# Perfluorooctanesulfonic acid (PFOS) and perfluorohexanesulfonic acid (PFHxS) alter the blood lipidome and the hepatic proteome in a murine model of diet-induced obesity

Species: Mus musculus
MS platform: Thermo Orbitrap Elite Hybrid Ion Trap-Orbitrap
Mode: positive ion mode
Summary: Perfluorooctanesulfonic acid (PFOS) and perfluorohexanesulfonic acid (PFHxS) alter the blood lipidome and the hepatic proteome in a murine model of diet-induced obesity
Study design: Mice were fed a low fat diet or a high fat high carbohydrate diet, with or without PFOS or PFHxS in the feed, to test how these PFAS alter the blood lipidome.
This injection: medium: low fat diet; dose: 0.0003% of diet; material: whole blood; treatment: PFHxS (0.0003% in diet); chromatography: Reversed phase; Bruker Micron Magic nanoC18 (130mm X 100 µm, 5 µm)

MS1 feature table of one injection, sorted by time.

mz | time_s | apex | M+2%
873.553 | 2713 | 6.2e2 | -
364.021 | 2713 | 5.8e2 | -
354.533 | 2713 | 5.7e2 | -
628.513 | 2717 | 2.0e3 | -
796.553 | 2717 | 1.6e3 | -
354.607 | 2717 | 1.2e3 | -
675.464 | 2717 | 9.9e2 | -
931.202 | 2717 | 9.8e2 | -
384.951 | 2717 | 8.7e2 | -
354.720 | 2717 | 8.5e2 | -
354.663 | 2717 | 7.0e2 | -
675.378 | 2717 | 6.9e2 | -
359.069 | 2719 | 4.9e3 | -
635.146 | 2719 | 1.7e3 | -
413.266 | 2719 | 1.1e3 | -
1055.295 | 2719 | 1.0e3 | -
719.490 | 2719 | 9.6e2 | -
774.571 | 2719 | 8.3e2 | -
572.184 | 2719 | 6.0e2 | -
917.580 | 2719 | 5.9e2 | -
354.575 | 2719 | 5.7e2 | -
837.235 | 2719 | 5.3e2 | -
1157.276 | 2719 | 5.2e2 | -
513.143 | 2722 | 1.9e3 | -
763.517 | 2722 | 1.2e3 | -
691.136 | 2722 | 1.2e3 | -
684.007 | 2722 | 8.9e2 | -
355.430 | 2722 | 8.4e2 | -
385.960 | 2722 | 7.6e2 | -
355.600 | 2722 | 7.3e2 | -
354.778 | 2722 | 7.1e2 | -
354.567 | 2722 | 6.0e2 | -
355.604 | 2722 | 5.5e2 | -
521.117 | 2727 | 1.3e4 | 24
538.144 | 2727 | 1.1e3 | -
984.254 | 2727 | 7.6e2 | -
789.532 | 2727 | 6.7e2 | -
851.570 | 2727 | 5.8e2 | -
419.995 | 2731 | 3.6e3 | -
576.159 | 2731 | 1.8e3 | -
562.143 | 2731 | 1.4e3 | -
1025.215 | 2731 | 1.1e3 | -
433.047 | 2731 | 8.6e2 | -
714.090 | 2731 | 8.5e2 | -
771.077 | 2731 | 8.1e2 | -
719.404 | 2731 | 8.0e2 | -
821.208 | 2731 | 7.3e2 | -
355.482 | 2731 | 6.5e2 | -
1171.275 | 2731 | 6.2e2 | -
1301.317 | 2731 | 5.9e2 | -
1266.321 | 2731 | 5.3e2 | -
726.162 | 2735 | 2.7e3 | -
1335.343 | 2735 | 2.6e3 | -
685.186 | 2735 | 2.3e3 | 51
1074.306 | 2735 | 1.5e3 | -
728.161 | 2735 | 9.3e2 | -
414.063 | 2735 | 7.3e2 | -
715.087 | 2735 | 7.0e2 | -
609.987 | 2739 | 2.0e3 | -
1054.295 | 2739 | 1.0e3 | -
354.795 | 2739 | 7.6e2 | -
933.182 | 2739 | 7.5e2 | -
708.456 | 2739 | 6.6e2 | -
1409.362 | 2739 | 6.5e2 | -
669.153 | 2739 | 6.3e2 | -
617.172 | 2739 | 6.3e2 | -
802.160 | 2739 | 5.4e2 | -
369.085 | 2741 | 9.0e3 | -
768.135 | 2741 | 9.2e2 | -
358.048 | 2741 | 8.7e2 | -
951.196 | 2741 | 8.0e2 | -
875.178 | 2741 | 7.8e2 | -
354.676 | 2741 | 7.6e2 | -
753.612 | 2741 | 7.2e2 | -
355.332 | 2741 | 6.7e2 | -
497.148 | 2741 | 5.9e2 | -
371.065 | 2744 | 2.1e3 | -
383.101 | 2744 | 1.8e3 | -
460.987 | 2744 | 1.2e3 | -
355.312 | 2744 | 9.0e2 | -
354.822 | 2744 | 8.5e2 | -
355.524 | 2744 | 8.2e2 | -
640.071 | 2744 | 7.5e2 | -
934.182 | 2744 | 7.5e2 | -
354.655 | 2744 | 7.1e2 | -
788.109 | 2744 | 6.8e2 | -
483.132 | 2746 | 1.3e4 | 20
677.174 | 2746 | 2.5e3 | 25
402.988 | 2746 | 2.1e3 | -
552.018 | 2746 | 1.7e3 | -
392.293 | 2746 | 1.1e3 | -
427.074 | 2746 | 8.6e2 | -
851.250 | 2746 | 7.6e2 | -
808.583 | 2746 | 7.5e2 | -
517.049 | 2746 | 7.4e2 | -
664.160 | 2746 | 6.2e2 | -
1296.361 | 2746 | 5.9e2 | -
786.599 | 2748 | 7.4e3 | -
383.331 | 2748 | 4.2e3 | -
776.231 | 2748 | 2.0e3 | -
